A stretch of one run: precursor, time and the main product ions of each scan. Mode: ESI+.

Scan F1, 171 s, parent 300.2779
MZ           RA
=========================
66.0738      6
123.1188     5
140.1421     20
154.0324     5
162.9736     7
186.0829     5
204.0968     6
209.1478     6
213.1019     6
220.1059     8
235.1677     8
257.2456     7
263.2441     5
266.1291     5
268.1458     5
292.2779     6
298.1713     5
300.2768     100

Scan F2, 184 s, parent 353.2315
MZ           RA
=========================
91.0537      3
97.0988      3
140.1376     3
144.1911     3
199.1403     3
203.9061     4
243.1262     3
248.9293     3
249.1869     3
256.0828     3
274.1064     3
283.1388     3
289.0973     4
304.9701     3
309.1519     4
335.2389     3
351.2119     23
353.2296     100

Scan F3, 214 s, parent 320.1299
MZ           RA
=========================
121.0684     8
124.0893     8
162.9742     100
163.9761     8
166.9693     9
180.9836     15
189.1249     8
221.1306     10
240.9866     73
242.7664     9
242.9792     12
244.9606     9
245.0799     8
245.1236     10
262.0441     9
273.9879     9
300.1272     8
317.2098     8

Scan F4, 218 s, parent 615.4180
MZ           RA
=========================
109.0992     12
165.0204     18
256.0475     12
309.1711     100
309.6870     13
310.1763     26
311.2180     29
318.1792     12
322.1664     12
327.1824     72
328.1901     22
331.1915     17
579.3995     29
597.4019     36
598.4058     14
613.2224     18
613.2991     15
615.4147     76

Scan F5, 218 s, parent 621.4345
MZ           RA
=========================
311.2178     4
315.1895     24
316.1940     5
333.2015     100
334.2064     21
335.2066     2
621.4270     4

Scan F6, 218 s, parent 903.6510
MZ           RA
=========================
291.1608     4
309.1728     39
310.1782     6
327.1836     31
333.2036     5
345.1937     14
363.2030     4
561.3787     4
562.3947     5
579.3938     32
580.3965     19
597.4017     25
597.4832     3
598.4055     19
615.4133     100
616.4165     29
617.4183     8
618.4156     4

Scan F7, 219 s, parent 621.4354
MZ           RA
=========================
311.2179     7
315.1895     31
316.1929     8
333.2013     100
333.2639     2
334.2033     24
335.2117     4
565.4095     3
621.4320     2

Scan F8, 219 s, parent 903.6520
MZ           RA
=========================
309.1740     24
310.1782     5
327.1826     26
328.1839     5
333.2017     3
345.1936     11
561.3763     5
562.3854     2
579.3909     33
580.3947     16
581.3903     7
597.4039     22
598.4069     12
615.4146     100
616.4183     26
617.4184     4
619.4060     3
621.4189     4

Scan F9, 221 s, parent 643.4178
MZ           RA
=========================
149.1391     5
159.0847     5
239.1057     5
243.1009     5
257.1113     16
261.1106     5
271.1227     7
287.0502     5
315.1875     21
331.1838     5
333.2027     100
334.2106     21
335.1477     5
353.1755     6
353.2404     6
355.1846     93
356.1894     25
357.2030     10

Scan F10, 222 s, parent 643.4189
MZ           RA
=========================
123.0430     8
273.1388     9
311.2115     10
315.1978     10
332.1888     11
333.2025     100
333.2961     8
334.2060     39
335.2115     12
355.1819     84
355.8019     10
356.1897     24
357.1968     13
430.6873     8
509.7131     8
585.4078     8
587.3865     9
631.3897     11

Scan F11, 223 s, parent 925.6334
MZ           RA
=========================
251.0987     10
269.1028     14
315.1932     10
333.1996     17
349.1662     38
351.1592     12
355.1782     19
367.1812     15
601.3724     25
602.3696     13
619.3824     13
635.3859     10
637.3959     100
638.3970     42
639.4042     13
640.3766     11
922.0052     50
923.0149     12

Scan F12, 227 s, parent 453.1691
MZ           RA
=========================
120.0784     6
162.9739     6
221.0299     7
245.0851     8
259.0435     6
266.8630     6
267.1654     7
274.0536     8
292.8996     7
305.0708     6
334.2010     6
373.1596     6
439.0828     6
442.2245     8
448.3728     6
451.2731     10
451.3403     8
453.1689     100

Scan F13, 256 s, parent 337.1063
MZ           RA
=========================
131.0821     7
139.0423     11
219.1226     10
234.9447     9
257.9793     13
260.2718     7
265.2010     7
268.8858     8
277.1130     8
289.0433     8
291.1345     7
303.1931     8
303.2312     9
320.8818     8
327.1433     7
335.0856     8
335.2089     9
337.1026     100

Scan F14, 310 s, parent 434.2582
MZ           RA
=========================
140.0867     10
272.1403     9
290.9554     9
311.2133     9
312.2289     9
317.9022     10
369.1395     9
375.1826     9
385.8782     11
394.0094     9
409.8489     10
410.7438     9
423.2733     10
431.1754     10
431.6632     14
432.2506     9
432.7413     10
434.2558     100

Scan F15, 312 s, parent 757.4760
MZ           RA
=========================
200.1074     4
265.9667     4
288.9249     3
341.2858     3
352.9357     3
490.1828     4
520.2405     3
524.8262     3
534.7713     3
554.8477     3
564.3530     3
595.2457     4
604.2723     3
633.2111     3
670.4832     4
710.8945     4
753.5344     3
757.4707     100

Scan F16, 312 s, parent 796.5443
MZ           RA
=========================
133.0845     35
135.0006     17
147.0780     24
208.0938     20
219.1140     19
259.2104     20
275.2379     17
313.0728     18
336.9867     19
428.9335     17
439.1332     18
513.5213     21
565.2896     17
586.0605     18
705.8231     17
710.7459     19
741.0021     18
796.5414     100

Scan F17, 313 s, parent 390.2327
MZ           RA
=========================
134.9798     9
149.0225     15
156.0718     9
178.1149     9
232.9206     11
234.8991     10
248.1011     11
253.2150     10
271.1556     9
291.1992     10
310.9108     9
349.1846     17
352.3489     10
376.9997     12
387.7153     14
387.7601     10
388.2278     12
390.2276     100

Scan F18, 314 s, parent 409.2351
MZ           RA
=========================
108.9580     27
145.0240     27
184.0792     25
214.1169     24
221.1425     26
237.1001     25
275.2082     23
292.1475     24
305.1057     22
315.1715     24
332.1088     26
342.2055     23
342.8354     22
347.1604     25
370.1488     31
375.2030     21
406.2458     23
409.2359     100

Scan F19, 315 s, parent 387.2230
MZ           RA
=========================
135.0493     19
155.0989     19
177.1180     17
185.0880     18
215.9207     16
233.0667     32
251.0884     16
271.1264     18
277.3455     17
292.9444     20
298.1071     18
343.9126     15
357.1812     17
365.2092     26
366.1435     18
379.2408     15
380.2298     16
387.2188     100

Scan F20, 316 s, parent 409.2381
MZ           RA
=========================
97.1048      17
145.0505     20
147.0419     20
183.0628     18
228.1285     20
277.2139     18
286.1107     19
304.1925     27
306.9548     20
330.0884     19
341.2531     28
345.1945     18
360.2986     21
363.0881     22
370.1531     19
373.1880     19
407.1827     26
409.2354     100

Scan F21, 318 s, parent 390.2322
MZ           RA
=========================
147.0730     4
149.0189     5
159.1173     4
175.1497     4
199.1146     4
245.0913     4
259.2101     4
279.1576     5
297.1726     4
309.1759     4
334.1936     5
351.1281     8
387.2298     8
387.7217     20
388.2272     10
388.3557     4
388.7242     5
390.2292     100

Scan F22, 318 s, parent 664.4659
MZ           RA
=========================
133.0988     10
147.0811     11
165.0869     10
177.1254     8
178.1148     9
188.0616     8
214.1167     8
232.9478     9
233.1901     14
270.9850     9
277.2186     12
330.8512     9
345.1902     8
594.2792     10
647.4379     15
648.4379     10
649.4290     10
664.4651     100

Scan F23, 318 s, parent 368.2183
MZ           RA
=========================
152.9448     9
153.9603     9
177.0354     9
185.0308     10
214.9168     10
221.1749     10
238.1095     11
287.1581     10
321.0102     9
322.1023     9
323.2141     9
327.2056     9
343.1956     10
365.2087     11
365.7103     39
366.1048     10
366.2137     19
368.2158     100

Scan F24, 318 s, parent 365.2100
MZ           RA
=========================
92.0553      9
123.0583     10
158.9215     8
160.0552     10
163.1035     8
205.0928     9
227.1042     10
258.1314     10
259.0800     9
318.9489     9
321.1743     7
325.0378     8
325.2137     8
330.1023     9
343.1964     11
354.1853     12
360.1959     10
365.2102     100

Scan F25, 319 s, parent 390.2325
MZ           RA
=========================
113.0762     3
119.0925     4
121.0652     4
149.0929     4
162.0580     4
214.1343     3
215.0935     4
293.0768     4
294.1032     3
330.1711     4
365.1725     4
365.7121     4
381.8181     4
387.2177     9
387.7227     12
388.2179     5
388.3183     4
390.2293     100

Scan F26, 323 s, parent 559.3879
MZ           RA
=========================
121.0657     15
133.0852     13
147.0827     10
177.1127     11
233.1876     22
265.1631     16
277.2143     17
278.2141     10
286.3156     10
293.2081     100
294.2041     12
321.2397     18
359.2059     11
447.2570     30
448.2597     13
471.3308     11
505.1890     10
559.3844     66

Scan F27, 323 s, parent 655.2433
MZ           RA
=========================
478.2314     10
509.2202     9
523.1964     12
523.2375     22
524.1910     16
525.2055     9
533.2216     10
539.2313     31
540.2269     18
551.2291     27
553.2092     14
554.2142     18
568.2348     26
569.2302     22
595.2100     13
611.2436     9
640.2178     10
655.2355     100

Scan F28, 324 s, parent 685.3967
MZ           RA
=========================
89.0668      8
156.0519     7
159.0822     7
173.0437     6
233.0815     6
293.2131     12
321.1280     6
329.2351     6
413.2999     6
417.3233     5
499.4483     6
560.2421     6
583.6729     6
596.2800     6
620.7772     5
641.3486     12
642.7314     6
685.3900     100

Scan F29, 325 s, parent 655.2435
MZ           RA
=========================
521.1877     10
523.2043     8
524.2044     9
524.2463     10
525.2190     27
539.2321     20
540.2307     16
551.2266     10
553.2074     24
554.2053     14
567.6343     8
568.2321     22
569.2336     25
569.2817     8
595.2285     13
596.2220     8
653.3989     8
655.2372     100

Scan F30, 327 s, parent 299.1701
MZ           RA
=========================
120.0761     8
120.0958     8
161.0663     8
183.0813     10
189.0426     10
197.9732     9
229.0728     8
233.0702     9
245.0725     9
257.2477     12
257.8979     8
258.2894     9
274.1754     17
274.1985     9
277.0977     14
288.0794     9
290.0962     9
299.1697     100

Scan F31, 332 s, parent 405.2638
MZ           RA
=========================
169.0097     6
213.0843     7
223.0229     6
232.8933     7
234.0580     6
240.1872     6
285.1888     7
290.3372     6
329.9398     7
342.8686     8
349.2067     6
355.1526     6
359.2525     6
364.9255     8
369.2228     6
377.2316     6
402.2604     9
405.2611     100

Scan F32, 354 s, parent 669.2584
MZ           RA
=========================
478.2379     6
497.2109     8
507.2437     6
523.1951     13
524.1931     6
535.2184     6
539.2243     6
540.2329     9
551.2329     14
552.2403     6
553.2123     15
554.2130     7
568.2323     21
569.2309     9
583.2673     5
595.2141     8
625.2408     5
669.2542     100

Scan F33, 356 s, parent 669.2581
MZ           RA
=========================
491.2105     12
497.2321     11
523.2003     18
524.2083     14
533.2225     20
536.2087     11
539.2257     19
540.2373     15
541.2299     11
551.2275     25
553.2078     13
568.2350     37
569.2300     17
595.2229     16
596.6455     11
597.2344     12
599.2856     13
669.2531     100

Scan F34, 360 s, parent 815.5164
MZ           RA
=========================
135.0908     4
244.1016     4
299.2555     4
300.1548     6
419.1841     5
441.2960     4
471.0297     4
484.0594     5
496.8498     5
500.8371     5
560.8690     4
639.3157     5
675.9566     5
742.0742     4
761.7096     4
813.4728     4
813.5148     4
815.5100     100

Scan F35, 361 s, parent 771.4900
MZ           RA
=========================
120.0065     3
158.9649     5
199.1233     3
220.9443     4
235.9863     3
274.1099     3
288.9181     3
331.2064     3
349.0245     2
379.2715     3
439.0498     3
498.9062     3
526.1219     3
647.3772     2
673.8010     3
734.4451     3
767.5328     4
771.4856     100

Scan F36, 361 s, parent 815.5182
MZ           RA
=========================
129.9908     5
221.1295     5
259.1399     4
272.1430     5
332.1778     5
333.1942     4
374.1688     5
461.7206     4
479.8652     5
481.2788     5
498.1108     4
502.0897     5
629.7353     5
701.4067     4
717.5910     6
778.9105     5
812.5540     5
815.5089     100

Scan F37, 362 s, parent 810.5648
MZ           RA
=========================
129.0508     41
203.0404     40
226.9501     38
247.2081     48
291.2255     50
401.1436     45
409.3083     35
429.1273     37
484.8482     37
623.2643     36
688.0826     36
716.3547     40
726.2966     40
747.2999     35
748.3884     35
766.2593     40
801.8445     37
810.5639     100

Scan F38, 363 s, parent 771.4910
MZ           RA
=========================
111.0517     2
226.9524     4
248.2094     3
305.2034     2
315.1824     2
335.1227     2
336.8628     2
479.2946     2
566.8716     2
597.9879     2
639.2858     2
662.0845     2
668.5269     2
685.3771     2
747.8392     3
767.5338     3
769.1108     2
771.4886     100

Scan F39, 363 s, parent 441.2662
MZ           RA
=========================
155.0964     8
165.0898     9
199.1234     8
206.1545     7
288.1476     7
314.3914     9
361.9361     7
367.7104     7
380.1366     7
381.2783     7
403.2473     7
407.3381     8
424.2789     7
430.7783     7
438.2349     13
439.2378     11
439.2670     10
441.2667     100

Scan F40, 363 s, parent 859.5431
MZ           RA
=========================
107.9632     5
320.9109     6
408.8940     5
413.1589     5
439.1419     5
524.8813     5
590.8938     5
607.2019     5
685.6265     7
730.0942     5
755.8173     8
764.2283     5
771.7458     5
773.4219     6
829.3421     5
855.5809     7
857.9379     5
859.5362     100

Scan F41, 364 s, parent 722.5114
MZ           RA
=========================
73.9268      26
134.0866     32
177.1152     29
185.0907     34
220.1435     33
248.2041     31
281.1668     39
292.2533     29
460.8661     32
497.1522     27
520.2046     27
625.9308     32
626.2695     32
627.9241     27
705.5087     27
719.7523     31
720.8847     35
722.5054     100

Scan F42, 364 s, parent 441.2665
MZ           RA
=========================
100.8767     6
135.1164     6
171.0640     6
199.1768     7
219.1731     7
272.0907     5
288.6989     5
302.1756     6
311.1954     8
336.1909     7
365.1692     6
367.2182     5
371.1953     6
438.2522     18
438.7957     6
439.2670     6
439.7552     6
441.2629     100

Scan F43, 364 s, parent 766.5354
MZ           RA
=========================
133.0841     21
205.1245     28
228.1404     18
243.9371     18
247.2042     18
248.2299     18
259.1977     19
291.2368     25
331.1776     38
367.1838     18
447.9227     20
606.1920     18
628.8470     21
686.7786     20
705.0858     22
726.4688     25
750.5247     21
766.5306     100

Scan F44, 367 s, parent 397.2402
MZ           RA
=========================
149.0150     7
169.1234     10
171.0623     9
175.0973     6
178.1147     8
209.1139     7
214.1167     6
252.9709     7
264.1098     6
271.1651     6
317.2131     7
317.8869     6
326.0503     8
368.1295     8
375.1930     6
394.2325     14
394.7275     13
397.2359     100

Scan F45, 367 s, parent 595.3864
MZ           RA
=========================
133.9826     4
155.0688     3
185.0794     4
188.0724     4
243.1217     6
245.0859     4
266.0994     3
278.0944     3
281.2096     4
309.2172     4
371.1638     4
375.1930     4
380.9900     4
435.2044     4
543.0637     4
558.8859     4
567.2922     4
595.3796     100

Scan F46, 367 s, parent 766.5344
MZ           RA
=========================
107.0673     8
131.0729     9
133.0870     8
135.0814     10
165.0919     10
168.0277     11
247.2042     11
470.1572     8
589.2295     8
591.3522     8
599.7595     12
656.3702     8
657.2475     10
697.8582     10
700.8336     8
746.7712     9
755.9306     9
766.5306     100

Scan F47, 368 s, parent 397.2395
MZ           RA
=========================
171.0673     5
176.0964     6
227.1279     5
229.0877     6
268.1647     5
303.1581     5
306.6855     6
319.2045     7
324.1410     5
333.1971     6
352.9985     6
357.1575     6
369.8954     6
371.2977     6
394.2296     11
394.7295     10
395.2252     6
397.2356     100

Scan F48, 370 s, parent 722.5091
MZ           RA
=========================
127.1449     9
133.0830     8
147.0776     8
167.1052     9
173.1377     9
191.1022     9
219.2107     9
227.9506     10
263.0787     10
419.2397     8
463.2474     12
479.2380     8
595.2442     8
641.3316     9
692.3003     9
705.4790     26
706.4705     22
722.5037     100

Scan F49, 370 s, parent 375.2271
MZ           RA
=========================
112.9680     8
196.0845     9
211.0984     8
246.0671     9
265.9400     8
274.0762     10
279.0940     9
309.1894     8
320.6710     8
333.1025     8
365.7209     9
372.1686     8
372.1993     9
372.7184     25
373.2120     11
373.6867     9
373.7252     8
375.2238     100

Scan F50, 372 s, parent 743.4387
MZ           RA
=========================
117.0532     8
135.1207     8
150.9283     9
158.9817     7
233.0601     9
263.9319     8
301.1967     8
361.8597     8
368.2403     7
371.2022     7
399.1684     7
402.4955     10
422.2980     9
531.3153     7
625.5562     7
642.9784     7
664.5486     8
743.4320     100

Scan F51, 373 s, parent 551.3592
MZ           RA
=========================
142.0599     3
171.0653     2
217.9780     2
218.0514     3
243.1197     2
244.1249     2
271.2208     2
303.1353     3
347.1154     3
425.2086     2
457.0107     3
480.2505     2
520.4847     2
526.2397     2
537.2632     2
548.3264     2
548.3870     2
551.3560     100

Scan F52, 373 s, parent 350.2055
MZ           RA
=========================
93.0720      8
174.0714     11
190.0920     8
190.9794     9
198.0936     9
233.0616     11
252.1074     9
252.9360     11
269.1402     8
273.0264     11
275.1293     9
284.1373     11
299.1588     8
304.1466     10
325.3427     9
331.1660     11
348.6894     10
350.2009     100

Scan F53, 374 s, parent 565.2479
MZ           RA
=========================
177.1119     11
362.8859     11
449.1985     10
475.2020     10
480.9546     13
498.5005     10
520.2346     14
521.2172     49
522.2193     26
523.2286     15
523.3214     11
537.2587     16
547.2417     13
548.1954     13
550.2162     27
551.2258     42
563.4159     13
565.2423     100

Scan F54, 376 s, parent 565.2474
MZ           RA
=========================
226.9421     5
228.2091     5
398.1550     6
466.2469     8
477.2256     6
485.2287     6
493.2261     7
521.2173     17
522.2247     13
530.0635     6
536.2440     6
537.2319     11
538.2601     6
547.2388     11
548.2337     10
550.2194     17
551.2207     9
565.2412     100

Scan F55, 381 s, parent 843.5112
MZ           RA
=========================
282.0582     10
429.1395     8
564.5420     8
601.8528     10
620.2717     11
641.1685     9
643.3979     9
681.4995     9
690.1565     9
694.6813     10
741.2078     8
757.5957     12
771.4597     9
772.9119     9
777.7880     10
839.5457     9
840.5436     8
843.5050     100

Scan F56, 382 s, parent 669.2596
MZ           RA
=========================
511.2350     2
512.2373     4
533.2173     2
535.1988     2
537.2477     2
539.2298     4
553.2452     11
554.2497     9
555.2570     4
565.2399     3
566.2454     3
567.2201     12
568.2243     5
582.2461     22
583.2490     13
584.2604     2
595.2163     2
669.2565     100

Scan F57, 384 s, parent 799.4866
MZ           RA
=========================
169.1235     8
200.9613     8
237.0697     6
245.1288     5
280.9095     6
308.9696     6
321.2457     6
378.0398     6
414.9240     8
420.8394     6
584.2405     6
686.1051     6
729.4534     7
733.3341     5
741.8688     7
745.9236     6
796.3531     6
799.4818     100

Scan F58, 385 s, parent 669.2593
MZ           RA
=========================
518.1980     6
533.2046     8
534.2252     6
535.1848     7
539.2318     10
551.2377     8
553.2501     20
554.2444     10
555.2607     9
566.2376     6
567.2208     56
568.2249     20
582.2462     39
583.2478     23
596.2238     6
609.2257     6
610.2313     6
669.2565     100

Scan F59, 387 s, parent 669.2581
MZ           RA
=========================
259.1718     9
382.9429     9
509.2221     8
511.2325     8
519.2052     11
535.2037     8
548.8257     10
553.2498     11
554.2423     9
564.2204     8
567.2101     15
568.2201     17
582.2428     35
582.9376     8
583.2511     11
610.0538     8
667.3860     13
669.2556     100

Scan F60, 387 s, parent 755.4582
MZ           RA
=========================
120.0784     6
125.0400     7
158.9542     7
318.8638     7
351.1767     6
370.8575     6
435.1508     6
447.2906     6
480.8290     7
497.1649     6
515.2318     8
517.4477     9
621.7793     6
628.8413     6
738.7009     6
746.2715     7
753.1923     6
755.4526     100

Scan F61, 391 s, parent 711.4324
MZ           RA
=========================
156.1365     8
226.9476     9
278.1678     9
280.1330     8
340.1653     8
409.1754     8
419.1850     8
450.8419     8
493.2190     11
517.2170     9
532.1190     8
576.8130     8
597.1360     9
608.2317     12
623.4482     9
624.3032     10
663.9083     8
711.4291     100

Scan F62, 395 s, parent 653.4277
MZ           RA
=========================
155.0293     7
176.0254     7
249.9164     9
347.1567     7
385.1740     10
407.1288     7
428.9046     7
470.5375     7
514.7983     7
517.1174     8
520.7807     8
547.2884     6
560.8738     8
562.3548     7
580.4177     8
588.9935     8
650.8351     9
653.4219     100

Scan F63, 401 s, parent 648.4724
MZ           RA
=========================
121.0969     99
136.9197     67
204.0938     64
205.1871     56
226.9469     57
259.1686     76
357.1883     60
371.3445     56
385.1779     56
450.2504     60
456.1990     59
463.1328     59
539.2910     57
553.3063     61
563.7904     59
564.2300     57
631.4437     100
632.4399     60

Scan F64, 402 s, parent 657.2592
MZ           RA
=========================
439.2115     18
521.2065     11
553.2393     34
554.2559     14
570.2448     24
570.3165     11
571.2505     14
571.2912     11
579.2141     12
598.2335     11
611.2424     11
640.2518     11
648.7248     10
653.4212     62
654.4230     65
655.2365     12
655.4268     29
657.2586     100

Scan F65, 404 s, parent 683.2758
MZ           RA
=========================
281.1699     4
309.2427     5
327.2234     5
488.2152     5
511.0303     5
511.2420     6
523.2310     6
533.2155     4
539.2285     11
553.2494     10
554.2541     10
555.2402     5
565.1949     4
567.2213     22
568.2244     12
582.2466     40
583.2502     16
683.2713     100

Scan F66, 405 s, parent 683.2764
MZ           RA
=========================
44.9583      33
129.0755     31
151.0824     33
223.1267     29
259.0146     37
321.0921     29
517.7461     31
537.2357     30
539.2341     29
553.2507     63
554.2617     32
565.2294     40
567.2253     69
582.2431     100
583.2368     100
611.2828     29
635.4006     30
644.2506     29

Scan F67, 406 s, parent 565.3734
MZ           RA
=========================
111.0388     6
158.9603     6
216.1395     6
218.9075     7
221.1600     7
279.1707     6
294.2088     6
319.2260     7
323.2175     6
353.0507     6
402.3477     6
421.2291     10
436.7960     7
495.6789     6
510.3054     7
556.2776     6
563.3797     7
565.3685     100

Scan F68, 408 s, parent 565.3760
MZ           RA
=========================
81.9553      4
182.0863     4
186.0854     4
207.1244     4
275.1953     4
347.8169     4
350.8932     4
452.4954     4
470.8980     3
473.3302     4
480.3183     4
493.2142     4
498.5013     4
521.2239     4
562.7274     4
563.2798     5
563.3591     6
565.3710     100

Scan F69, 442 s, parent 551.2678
MZ           RA
=========================
167.0852     5
228.9167     5
323.0822     5
329.1923     5
449.1831     6
450.2397     9
462.2343     4
463.2094     6
464.2103     5
465.2228     4
478.2464     9
493.2527     6
504.0988     5
512.3948     5
533.2430     6
534.2590     5
549.0736     5
551.2645     100

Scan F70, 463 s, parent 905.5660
MZ           RA
=========================
135.1183     5
225.0062     4
226.9501     8
288.9218     14
293.2023     5
357.9289     5
371.1442     6
382.2920     4
463.2603     5
527.7104     6
532.3978     5
634.1414     4
779.7419     4
789.3132     5
834.6839     6
847.3525     4
852.7257     7
905.5587     100

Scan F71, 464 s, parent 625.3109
MZ           RA
=========================
145.9887     6
185.0332     9
207.0524     6
226.9467     10
237.1397     6
341.1196     6
362.3099     7
479.2441     19
493.2574     8
508.2883     7
537.2373     11
551.2659     11
552.2728     21
553.2717     13
565.2735     11
566.2925     9
623.1739     9
625.3027     100

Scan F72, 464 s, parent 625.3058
MZ           RA
=========================
355.0657     6
356.9032     5
465.2374     8
472.2306     7
479.2400     11
480.2545     5
509.4334     6
533.2567     6
550.2599     6
552.2737     23
553.2708     9
554.3144     5
565.1324     5
565.2859     12
566.2834     14
578.4191     5
623.1782     5
625.2989     100

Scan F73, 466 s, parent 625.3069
MZ           RA
=========================
205.0813     5
301.2000     3
465.2255     10
479.2443     16
479.3065     4
480.2504     7
481.2577     5
493.2531     5
494.2732     5
537.2386     4
551.2624     8
552.2731     33
553.2721     18
565.2796     11
566.2855     11
567.2864     5
597.2614     5
625.2992     100

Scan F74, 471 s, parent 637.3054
MZ           RA
=========================
141.1292     7
226.9488     13
473.2431     7
488.2582     10
489.2231     7
494.2675     8
545.2569     10
547.2650     11
551.2802     7
552.8092     8
554.4716     7
573.2488     13
579.3049     7
605.2786     13
606.2780     8
633.4464     11
634.4531     13
637.3023     100

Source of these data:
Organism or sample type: Cyanobacteria
Instrument: maXis
Preparation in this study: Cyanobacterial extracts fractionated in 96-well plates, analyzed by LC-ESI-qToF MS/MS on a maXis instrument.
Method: LC-ESI-qToF MS/MS, maXis
Study: Cyanobacteria
Accession: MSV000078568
